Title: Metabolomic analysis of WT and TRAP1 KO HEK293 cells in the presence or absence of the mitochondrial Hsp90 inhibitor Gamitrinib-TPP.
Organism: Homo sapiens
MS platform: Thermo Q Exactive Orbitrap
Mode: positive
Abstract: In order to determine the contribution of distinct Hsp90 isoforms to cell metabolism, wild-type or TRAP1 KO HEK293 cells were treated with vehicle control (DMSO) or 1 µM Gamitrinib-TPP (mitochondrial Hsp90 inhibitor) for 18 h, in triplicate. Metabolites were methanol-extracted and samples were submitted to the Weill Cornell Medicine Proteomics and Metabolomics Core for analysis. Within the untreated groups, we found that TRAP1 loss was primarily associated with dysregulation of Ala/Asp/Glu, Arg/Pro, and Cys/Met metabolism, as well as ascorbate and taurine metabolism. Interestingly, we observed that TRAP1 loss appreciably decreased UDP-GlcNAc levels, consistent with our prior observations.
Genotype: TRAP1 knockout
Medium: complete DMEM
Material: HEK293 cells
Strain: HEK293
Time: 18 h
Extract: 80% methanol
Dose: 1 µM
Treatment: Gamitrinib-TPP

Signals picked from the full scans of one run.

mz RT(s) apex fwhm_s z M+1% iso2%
213.040 749 4.7e5 14 - - -
212.095 750 1.7e6 12 1 8 5
337.171 750 1.7e6 14 1 13 2
114.066 750 2.8e5 20 - - -
212.051 750 2.5e5 14 - - -
309.165 752 5.0e5 11 1 16 -
263.124 752 3.8e5 12 1 11 -
428.036 754 1.2e6 19 1 12 3
205.082 754 2.3e5 13 1 10 -
237.996 755 2.6e5 21 - - -
385.127 756 3.7e5 14 1 15 4
608.088 757 1.5e6 14 1 20 5
625.115 757 5.2e5 13 1 18 6
630.071 757 3.5e5 10 1 20 6
204.087 762 4.5e6 9 1 9 1
186.076 762 1.2e6 9 1 7 -
138.055 762 6.4e5 9 1 7 -
144.066 762 2.5e5 10 1 6 -
191.066 768 2.3e5 14 1 7 -
433.887 769 5.6e5 25 1 6 3
336.894 769 3.9e5 36 - - -
192.032 770 1.7e6 15 1 7 5
416.860 770 8.8e5 25 1 5 2
146.027 770 2.5e5 15 - - -
438.842 771 8.2e5 32 1 5 3
243.026 777 3.9e5 19 1 6 -
460.824 777 2.2e5 39 - - -
305.080 788 3.0e5 21 1 12 4
358.876 794 2.6e5 48 - - -
310.113 799 1.2e6 14 1 12 3
186.016 800 3.2e5 17 1 4 -
584.089 814 3.9e5 14 1 17 5
261.037 814 2.3e5 17 1 9 -
405.009 816 2.4e5 23 1 11 -
508.003 817 8.9e6 17 1 12 3
529.986 817 9.8e5 19 1 11 3
181.028 817 6.3e5 23 1 8 -
570.999 817 6.2e5 15 1 26 16
525.029 817 5.7e5 15 1 12 3
222.055 817 4.1e5 19 1 10 -
278.063 817 2.8e5 17 1 7 -
136.062 821 9.9e5 40 - - -
247.094 821 5.3e5 28 1 11 -
422.036 826 3.7e5 22 1 11 -
277.103 830 3.9e5 16 1 11 -
176.038 836 3.1e5 16 1 7 4
274.014 841 6.3e5 17 1 6 5
203.150 843 4.9e5 22 1 9 -
404.025 843 2.3e5 16 1 11 -
613.159 845 2.4e6 13 1 24 9
635.141 845 4.1e5 14 1 23 10
277.103 861 2.3e5 16 1 13 -
305.098 862 1.5e6 16 1 13 2
327.080 862 1.4e6 16 1 12 2
148.060 864 4.6e5 24 1 6 -
343.054 864 2.3e5 16 1 14 6
262.907 869 2.4e5 54 - - -
263.087 873 8.8e5 14 1 9 1
189.160 874 2.7e5 20 1 11 -
249.072 877 3.5e5 15 1 10 -
83.060 882 7.9e5 11 - - -
142.939 882 3.0e5 18 - - -
183.965 882 2.5e5 18 - - -
502.002 890 1.7e6 17 1 10 4
484.976 890 8.1e5 17 1 10 4
506.958 891 4.9e5 20 1 13 4
83.060 893 8.0e5 57 - - -
81.045 904 4.9e5 78 - - -
483.992 906 7.9e5 20 1 10 4
133.097 918 1.1e6 32 1 5 -
142.948 941 6.4e5 249 - - -
523.998 950 6.9e5 21 1 11 4
81.045 956 4.2e5 184 - - -
147.113 985 1.1e7 26 1 7 1
130.086 985 2.8e6 28 1 5 -
169.095 986 3.2e5 29 - - -
191.077 987 2.9e5 30 1 6 -
130.098 1019 2.7e5 30 - - -
197.101 1020 3.2e5 26 1 7 -
175.119 1023 2.5e7 31 1 7 -
176.116 1023 3.7e5 30 - - -
83.060 1024 7.4e5 195 - - -
102.128 1033 2.7e5 480 - - -
322.077 1048 1.7e6 14 1 11 2
344.059 1048 1.3e6 14 1 12 2
366.041 1048 2.3e5 16 1 13 -
164.930 1062 2.9e5 244 - - -
104.071 1086 5.4e5 109 - - -
227.061 1131 2.7e5 154 1 11 -
136.062 1247 3.8e5 5 - - -
181.029 1247 2.5e5 5 - - -
165.051 1247 2.5e5 5 - - -
371.316 1249 3.5e5 10 1 23 -
84.081 1285 1.1e6 5 - - -
130.097 1285 2.3e5 7 - - -
99.079 1286 2.3e6 4 - - -
149.082 1286 1.8e6 4 - - -
130.050 1286 5.2e5 4 - - -
297.082 1287 4.2e6 19 - - -
90.073 1287 1.7e6 5 - - -
112.112 1287 9.2e5 5 - - -
299.062 1287 8.7e5 8 - - -
224.063 1287 5.9e5 19 - - -
322.077 1287 5.9e5 6 - - -
178.134 1287 2.8e5 19 1 12 -
114.073 1288 1.4e7 19 1 5 -
84.081 1288 9.3e6 5 1 6 -
223.064 1288 4.0e6 19 1 4 9
129.127 1288 3.0e6 6 1 10 -
114.091 1288 2.2e6 5 1 8 -
71.086 1288 2.1e6 19 - - -
124.091 1288 1.3e6 15 - - -
73.047 1288 1.0e6 5 - - -
194.129 1288 7.3e5 19 1 8 -
115.073 1288 7.2e5 8 1 5 -
298.081 1288 6.2e5 19 - - -
299.079 1288 5.1e5 10 1 14 -
164.118 1288 4.9e5 19 1 11 21
136.087 1288 4.7e5 20 - - -
220.181 1288 4.1e5 16 1 13 -
73.065 1288 3.7e5 22 - - -
176.118 1288 3.4e5 19 - - -
124.079 1288 2.6e5 13 - - -
281.050 1288 2.2e5 18 - - -
123.079 1290 1.8e7 16 - - -
101.096 1290 6.9e6 18 1 6 -
81.045 1290 3.5e6 9 - - -
87.080 1290 3.2e6 11 1 5 -
82.053 1290 3.1e6 15 1 5 -
98.047 1290 9.9e5 9 - - -
107.060 1290 4.3e5 10 - - -
83.086 1290 3.9e5 22 - - -
124.077 1290 2.3e5 8 - - -
162.076 1291 1.1e6 9 - - -
72.068 1291 8.6e5 8 - - -
178.071 1291 6.0e5 13 - - -
103.075 1291 2.7e5 18 - - -
176.055 1291 2.7e5 18 - - -
205.118 1291 2.6e5 15 - - -
97.101 1291 2.3e5 16 - - -
91.057 1292 2.6e5 20 - - -
98.071 1293 1.6e7 11 - - -
98.096 1293 2.2e6 18 1 7 -
94.053 1293 9.5e5 10 - - -
111.079 1293 9.3e5 10 - - -
139.074 1293 8.8e5 18 - - -
74.060 1293 6.9e5 10 - - -
116.107 1293 3.9e5 19 - - -
124.087 1295 2.0e8 19 1 0 -
125.090 1295 1.5e7 19 1 3 5
100.063 1295 6.7e6 18 1 4 -
99.079 1295 6.3e6 15 1 4 -
104.071 1295 3.8e6 8 - - -
102.055 1295 3.3e6 5 - - -
85.040 1295 2.9e6 18 1 3 4
125.084 1295 2.3e6 16 - - -
99.055 1295 2.1e6 18 1 5 8
117.066 1295 2.0e6 5 - - -
118.050 1295 1.8e6 5 - - -
145.097 1295 1.8e6 5 1 6 -
90.073 1295 1.8e6 14 - - -
120.066 1295 1.8e6 5 - - -
89.071 1295 1.1e6 8 - - -
161.092 1295 1.1e6 5 - - -
147.076 1295 1.1e6 5 - - -
115.112 1295 1.1e6 13 - - -
116.070 1295 9.8e5 18 - - -
131.081 1295 9.7e5 6 - - -
130.086 1295 9.3e5 5 - - -
103.050 1295 9.2e5 6 - - -
73.047 1295 9.1e5 14 - - -
133.061 1295 9.0e5 5 - - -
134.045 1295 8.5e5 13 - - -
143.081 1295 8.2e5 8 - - -
159.076 1295 7.9e5 5 - - -
88.076 1295 7.4e5 5 - - -
132.065 1295 6.5e5 5 - - -
132.102 1295 6.2e5 5 - - -
146.081 1295 6.0e5 9 - - -
86.060 1295 5.9e5 10 - - -
129.102 1295 5.7e5 5 - - -
90.055 1295 5.6e5 5 - - -
128.071 1295 5.4e5 5 - - -
115.087 1295 5.3e5 5 - - -
159.113 1295 5.2e5 8 - - -
129.066 1295 5.2e5 5 - - -
141.066 1295 4.9e5 5 - - -
117.102 1295 4.8e5 14 - - -
130.097 1295 4.6e5 6 - - -
119.082 1295 4.5e5 8 - - -
114.055 1295 4.5e5 5 - - -
76.039 1295 4.5e5 9 - - -
157.097 1295 4.3e5 5 - - -
175.108 1295 4.3e5 13 - - -
118.086 1295 4.2e5 5 - - -
175.071 1295 4.2e5 11 - - -
171.113 1295 4.1e5 5 - - -
173.092 1295 4.1e5 6 - - -
160.060 1295 4.0e5 6 - - -
145.061 1295 3.9e5 5 - - -
